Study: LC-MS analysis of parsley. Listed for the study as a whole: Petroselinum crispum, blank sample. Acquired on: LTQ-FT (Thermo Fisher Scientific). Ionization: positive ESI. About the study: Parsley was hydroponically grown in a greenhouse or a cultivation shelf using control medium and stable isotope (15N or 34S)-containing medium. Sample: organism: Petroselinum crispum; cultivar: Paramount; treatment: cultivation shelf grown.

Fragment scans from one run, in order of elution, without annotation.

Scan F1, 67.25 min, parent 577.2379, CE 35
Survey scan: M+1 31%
559.309 = 100, 403.323 = 39, 401.266 = 27, 541.261 = 19, 402.267 = 19, 523.288 = 10, 430.160 = 8, 542.369 = 8, 448.228 = 6, 531.479 = 6, 560.407 = 6, 425.305 = 6, 407.098 = 5, 524.277 = 4

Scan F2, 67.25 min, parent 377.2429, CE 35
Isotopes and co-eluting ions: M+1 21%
359.291 = 100

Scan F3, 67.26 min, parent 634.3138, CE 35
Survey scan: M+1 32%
506.311 = 100, 360.246 = 58, 505.414 = 32, 359.234 = 30, 507.368 = 22, 403.230 = 18, 361.208 = 16, 489.321 = 12, 560.397 = 9, 209.068 = 8, 402.184 = 6, 386.308 = 6, 617.413 = 5, 385.312 = 5

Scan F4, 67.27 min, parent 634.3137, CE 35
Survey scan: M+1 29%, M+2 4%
505.286 = 100, 359.201 = 72, 506.373 = 22, 402.188 = 17, 209.082 = 13, 360.367 = 12, 559.371 = 10, 488.347 = 9, 385.393 = 6, 313.206 = 5, 327.259 = 4, 403.338 = 3, 274.143 = 3, 413.318 = 3

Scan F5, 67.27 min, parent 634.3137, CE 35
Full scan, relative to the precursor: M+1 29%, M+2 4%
506.262 = 100, 360.220 = 54, 359.221 = 29, 505.263 = 24, 507.365 = 20, 361.232 = 14, 403.226 = 14, 560.366 = 11, 489.319 = 7, 209.156 = 7, 386.282 = 6, 402.180 = 6, 385.242 = 4, 561.356 = 4

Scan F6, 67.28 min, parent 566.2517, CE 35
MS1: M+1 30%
548.244 = 100, 306.083 = 38, 419.279 = 28, 324.142 = 28, 401.309 = 24, 404.245 = 18, 473.361 = 14, 491.293 = 12, 177.047 = 10, 271.138 = 10, 316.309 = 10, 272.187 = 10, 436.237 = 9, 275.271 = 8

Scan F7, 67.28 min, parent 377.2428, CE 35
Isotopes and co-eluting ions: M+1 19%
359.284 = 100

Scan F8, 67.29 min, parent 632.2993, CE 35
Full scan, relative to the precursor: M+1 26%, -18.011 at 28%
382.304 = 100, 485.251 = 70, 295.165 = 58, 503.253 = 36, 356.230 = 34, 400.410 = 25, 557.392 = 22, 384.326 = 18, 357.228 = 17, 417.195 = 13, 307.020 = 11, 299.156 = 10, 300.347 = 9, 323.256 = 8

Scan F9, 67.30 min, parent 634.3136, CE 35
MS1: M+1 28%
506.262 = 100, 360.254 = 47, 359.210 = 30, 507.246 = 28, 505.223 = 19, 403.279 = 15, 361.317 = 12, 489.379 = 10, 209.040 = 8, 402.101 = 7, 386.301 = 7, 560.398 = 7, 210.062 = 7, 488.456 = 5

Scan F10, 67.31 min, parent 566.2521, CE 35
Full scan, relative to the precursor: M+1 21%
548.324 = 100, 306.058 = 48, 419.135 = 38, 324.107 = 36, 401.345 = 24, 404.222 = 21, 492.840 = 14, 437.318 = 14, 316.242 = 14, 436.447 = 12, 177.050 = 11, 275.266 = 11, 473.338 = 11, 491.273 = 10

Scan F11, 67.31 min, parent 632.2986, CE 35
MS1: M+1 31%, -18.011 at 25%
382.375 = 100, 485.300 = 87, 295.167 = 66, 356.235 = 45, 503.224 = 39, 400.331 = 32, 557.429 = 20, 357.306 = 17, 204.108 = 14, 299.145 = 14, 384.330 = 14, 614.400 = 11, 333.248 = 10, 307.053 = 10

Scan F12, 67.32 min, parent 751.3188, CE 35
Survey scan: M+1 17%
604.404 = 100, 603.513 = 19, 475.327 = 11, 622.321 = 10, 733.469 = 3, 621.442 = 3

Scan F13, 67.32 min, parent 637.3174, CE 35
507.294 = 100, 361.253 = 55, 506.456 = 31, 360.411 = 28, 508.404 = 19, 359.338 = 19, 404.241 = 18, 561.308 = 13, 490.293 = 12, 505.309 = 10, 387.278 = 9, 362.284 = 9, 403.320 = 9, 211.142 = 6

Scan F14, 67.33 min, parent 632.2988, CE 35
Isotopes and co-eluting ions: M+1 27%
382.314 = 100, 485.261 = 86, 295.225 = 78, 356.287 = 40, 503.180 = 37, 400.386 = 33, 557.315 = 19, 384.341 = 19, 357.256 = 18, 299.156 = 12, 307.190 = 11, 417.396 = 10, 333.169 = 10, 204.143 = 10

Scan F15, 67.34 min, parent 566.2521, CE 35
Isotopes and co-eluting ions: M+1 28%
548.320 = 100, 306.080 = 35, 419.264 = 30, 324.029 = 27, 401.241 = 23, 404.289 = 18, 473.303 = 14, 273.156 = 12, 177.032 = 12, 275.225 = 11, 271.175 = 10, 547.278 = 10, 272.152 = 10, 437.317 = 9

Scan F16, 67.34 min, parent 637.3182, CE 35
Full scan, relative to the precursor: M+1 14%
507.291 = 100, 361.259 = 46, 506.500 = 29, 360.409 = 26, 359.214 = 18, 508.357 = 17, 404.334 = 17, 561.295 = 10, 362.303 = 9, 490.348 = 9, 387.313 = 8, 403.285 = 8, 505.305 = 8, 209.057 = 6

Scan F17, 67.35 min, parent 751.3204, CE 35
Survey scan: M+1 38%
604.474 = 100, 603.598 = 17, 475.419 = 11, 622.403 = 10, 733.445 = 3, 380.216 = 3, 621.384 = 2, 732.755 = 2

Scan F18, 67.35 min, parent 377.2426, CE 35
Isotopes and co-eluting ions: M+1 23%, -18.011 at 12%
359.271 = 100, 360.318 = 2

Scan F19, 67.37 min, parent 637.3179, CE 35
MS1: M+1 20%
507.299 = 100, 361.292 = 51, 506.489 = 30, 360.349 = 27, 508.300 = 17, 359.212 = 16, 404.274 = 15, 490.307 = 11, 561.195 = 10, 505.285 = 9, 387.287 = 7, 403.296 = 7, 211.076 = 6, 362.253 = 6

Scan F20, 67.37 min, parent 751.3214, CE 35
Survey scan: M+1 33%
604.407 = 100, 603.572 = 16, 622.385 = 11, 475.343 = 8, 733.370 = 3, 380.101 = 3, 621.435 = 2, 586.409 = 2

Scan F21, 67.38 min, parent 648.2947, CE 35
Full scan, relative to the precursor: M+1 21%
501.411 = 100, 519.359 = 46, 473.345 = 25, 573.344 = 24, 630.471 = 23, 483.394 = 22, 297.180 = 22, 398.258 = 12, 281.174 = 12, 444.169 = 12, 629.576 = 11, 309.097 = 11, 459.406 = 11, 419.253 = 10

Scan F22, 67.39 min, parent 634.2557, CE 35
505.259 = 100, 359.219 = 96, 402.234 = 24, 209.039 = 16, 385.277 = 13, 488.333 = 12, 559.311 = 12, 274.016 = 6, 313.154 = 4, 616.357 = 4, 195.032 = 3, 291.150 = 3, 223.090 = 3, 301.047 = 3

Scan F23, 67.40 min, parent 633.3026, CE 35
485.228 = 100, 382.257 = 98, 295.146 = 63, 356.338 = 43, 503.229 = 37, 383.345 = 29, 400.201 = 28, 384.419 = 27, 357.252 = 25, 486.346 = 19, 307.159 = 16, 299.118 = 16, 557.330 = 15, 417.291 = 14

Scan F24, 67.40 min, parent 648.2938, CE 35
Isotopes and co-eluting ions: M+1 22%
501.310 = 100, 519.282 = 27, 573.445 = 26, 483.535 = 17, 297.158 = 16, 459.258 = 13, 629.520 = 11, 630.340 = 11, 473.380 = 9, 315.283 = 9, 323.226 = 8, 391.323 = 8, 311.016 = 8, 309.097 = 8

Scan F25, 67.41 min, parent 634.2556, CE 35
505.256 = 100, 359.251 = 83, 402.263 = 19, 488.312 = 14, 209.016 = 12, 385.359 = 12, 559.454 = 11, 313.189 = 5, 274.088 = 5, 413.234 = 4, 616.478 = 3, 235.119 = 3, 303.282 = 3, 294.996 = 3

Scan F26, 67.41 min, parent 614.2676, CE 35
582.242 = 100, 581.409 = 48, 596.309 = 36, 595.373 = 26, 453.209 = 15, 467.358 = 14, 535.586 = 7, 538.139 = 6, 597.435 = 6, 485.282 = 6, 570.379 = 6, 373.229 = 6, 541.361 = 6, 441.441 = 6

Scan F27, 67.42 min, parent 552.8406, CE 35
534.357 = 100, 535.466 = 84, 536.404 = 79, 405.373 = 58, 517.486 = 39, 423.252 = 37, 406.372 = 33, 543.411 = 30, 487.997 = 28, 477.124 = 26, 509.462 = 21, 393.122 = 20, 424.493 = 19, 493.215 = 19

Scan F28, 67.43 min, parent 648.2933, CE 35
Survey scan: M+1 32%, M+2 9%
501.336 = 100, 519.295 = 24, 473.439 = 20, 297.147 = 18, 573.397 = 17, 629.661 = 14, 311.141 = 14, 483.581 = 13, 315.236 = 12, 638.997 = 11, 398.192 = 11, 444.347 = 10, 491.415 = 9, 298.983 = 9

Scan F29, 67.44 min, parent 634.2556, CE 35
505.258 = 100, 359.235 = 90, 402.162 = 23, 209.090 = 16, 488.311 = 15, 559.304 = 12, 385.340 = 10, 313.192 = 5, 413.312 = 5, 207.027 = 4, 274.149 = 4, 616.453 = 3, 223.064 = 3, 303.223 = 3

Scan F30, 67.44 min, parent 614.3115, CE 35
582.244 = 100, 581.447 = 62, 596.371 = 35, 595.351 = 24, 453.361 = 21, 467.290 = 17, 564.369 = 15, 540.733 = 9, 569.707 = 8, 578.310 = 8, 417.330 = 7, 553.392 = 6, 402.364 = 6, 534.857 = 6
